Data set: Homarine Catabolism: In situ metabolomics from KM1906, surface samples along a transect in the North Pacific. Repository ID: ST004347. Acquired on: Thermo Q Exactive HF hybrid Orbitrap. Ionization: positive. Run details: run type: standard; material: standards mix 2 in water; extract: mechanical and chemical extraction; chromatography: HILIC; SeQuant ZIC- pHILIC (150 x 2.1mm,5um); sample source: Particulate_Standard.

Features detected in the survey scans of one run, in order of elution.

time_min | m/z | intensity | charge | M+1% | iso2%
2.19 | 226.084 | 7.3e4 | - | - | -
2.19 | 271.087 | 5.9e4 | - | - | -
2.19 | 98.061 | 5.7e4 | - | - | -
2.19 | 277.140 | 4.6e4 | - | - | -
2.19 | 142.004 | 2.4e4 | - | - | -
2.21 | 343.202 | 5.5e4 | - | - | -
2.21 | 243.088 | 5.0e4 | - | - | -
2.21 | 313.996 | 2.6e4 | - | - | -
2.22 | 91.030 | 1.1e5 | - | - | -
2.22 | 258.134 | 1.0e5 | - | - | -
2.22 | 227.175 | 9.4e4 | - | - | -
2.22 | 110.060 | 9.0e4 | - | - | -
2.22 | 233.112 | 6.7e4 | - | - | -
2.22 | 261.121 | 6.6e4 | - | - | -
2.22 | 280.228 | 5.7e4 | - | - | -
2.22 | 332.134 | 5.6e4 | - | - | -
2.22 | 216.123 | 4.9e4 | - | - | -
2.22 | 182.165 | 3.2e4 | - | - | -
2.24 | 156.102 | 1.3e5 | - | - | -
2.24 | 262.165 | 1.3e5 | - | - | -
2.24 | 168.123 | 1.2e5 | - | - | -
2.24 | 155.070 | 1.2e5 | - | - | -
2.24 | 368.425 | 1.1e5 | - | - | -
2.24 | 381.187 | 1.0e5 | - | - | -
2.24 | 344.085 | 9.6e4 | - | - | -
2.24 | 358.111 | 9.0e4 | - | - | -
2.24 | 308.134 | 7.6e4 | - | - | -
2.24 | 144.066 | 7.1e4 | - | - | -
2.24 | 146.081 | 5.5e4 | - | - | -
2.24 | 216.095 | 5.5e4 | - | - | -
2.24 | 293.063 | 5.3e4 | - | - | -
2.24 | 169.086 | 3.9e4 | - | - | -
2.25 | 526.177 | 9.3e4 | - | - | -
2.25 | 227.333 | 7.4e4 | - | - | -
2.25 | 271.275 | 7.0e4 | - | - | -
2.25 | 244.118 | 6.3e4 | - | - | -
2.25 | 340.394 | 3.5e4 | - | - | -
2.27 | 232.135 | 1.2e5 | - | - | -
2.27 | 309.116 | 1.1e5 | - | - | -
2.27 | 212.147 | 1.0e5 | - | - | -
2.27 | 98.072 | 9.6e4 | - | - | -
2.27 | 315.301 | 9.5e4 | - | - | -
2.27 | 273.102 | 8.8e4 | - | - | -
2.27 | 199.181 | 5.5e4 | - | - | -
2.27 | 175.060 | 5.4e4 | - | - | -
2.27 | 268.105 | 5.1e4 | - | - | -
2.27 | 108.081 | 4.2e4 | - | - | -
2.27 | 250.128 | 3.5e4 | - | - | -
2.28 | 192.087 | 1.4e5 | - | - | -
2.28 | 264.192 | 1.4e5 | - | - | -
2.28 | 76.076 | 1.2e5 | - | - | -
2.28 | 229.068 | 9.7e4 | - | - | -
2.28 | 105.074 | 7.6e4 | - | - | -
2.28 | 89.072 | 7.2e4 | - | - | -
2.28 | 233.040 | 6.8e4 | - | - | -
2.28 | 329.280 | 6.0e4 | - | - | -
2.28 | 158.986 | 5.3e4 | - | - | -
2.28 | 680.481 | 4.4e4 | - | - | -
2.28 | 100.040 | 4.0e4 | - | - | -
2.30 | 118.123 | 7.4e4 | - | - | -
2.30 | 153.091 | 3.9e4 | - | - | -
2.31 | 141.114 | 1.3e5 | - | - | -
2.31 | 230.248 | 1.0e5 | - | - | -
2.31 | 162.058 | 8.5e4 | - | - | -
2.31 | 62.982 | 6.0e4 | - | - | -
2.31 | 73.077 | 5.7e4 | - | - | -
2.31 | 235.055 | 5.3e4 | - | - | -
2.31 | 244.264 | 4.8e4 | - | - | -
2.31 | 208.935 | 4.8e4 | - | - | -
2.31 | 111.056 | 4.2e4 | - | - | -
2.31 | 279.228 | 3.8e4 | - | - | -
2.33 | 128.954 | 6.0e4 | - | - | -
2.33 | 401.074 | 5.5e4 | - | - | -
2.33 | 106.053 | 4.3e4 | - | - | -
2.33 | 135.102 | 3.7e4 | - | - | -
2.34 | 145.986 | 7.9e4 | - | - | -
2.34 | 241.060 | 6.4e4 | - | - | -
2.34 | 398.994 | 5.6e4 | - | - | -
2.34 | 115.039 | 4.7e4 | - | - | -
2.34 | 105.954 | 3.5e4 | - | - | -
2.36 | 172.116 | 9.7e4 | - | - | -
2.36 | 149.014 | 7.5e4 | - | - | -
2.36 | 511.180 | 6.3e4 | - | - | -
2.36 | 296.765 | 5.8e4 | - | - | -
2.36 | 150.027 | 4.9e4 | - | - | -
2.36 | 245.096 | 4.2e4 | - | - | -
2.36 | 286.213 | 3.6e4 | - | - | -
2.37 | 355.934 | 1.2e5 | - | - | -
2.37 | 235.913 | 9.9e4 | - | - | -
2.37 | 119.036 | 7.7e4 | - | - | -
2.37 | 137.059 | 6.3e4 | - | - | -
2.37 | 169.002 | 5.2e4 | - | - | -
2.37 | 354.174 | 5.0e4 | - | - | -
2.37 | 77.039 | 4.3e4 | - | - | -
2.37 | 71.050 | 3.4e4 | - | - | -
2.39 | 402.071 | 1.6e5 | - | - | -
2.39 | 69.045 | 1.0e5 | - | - | -
2.40 | 60.058 | 4.9e4 | - | - | -
2.42 | 191.111 | 4.5e4 | - | - | -
2.42 | 475.298 | 3.5e4 | - | - | -
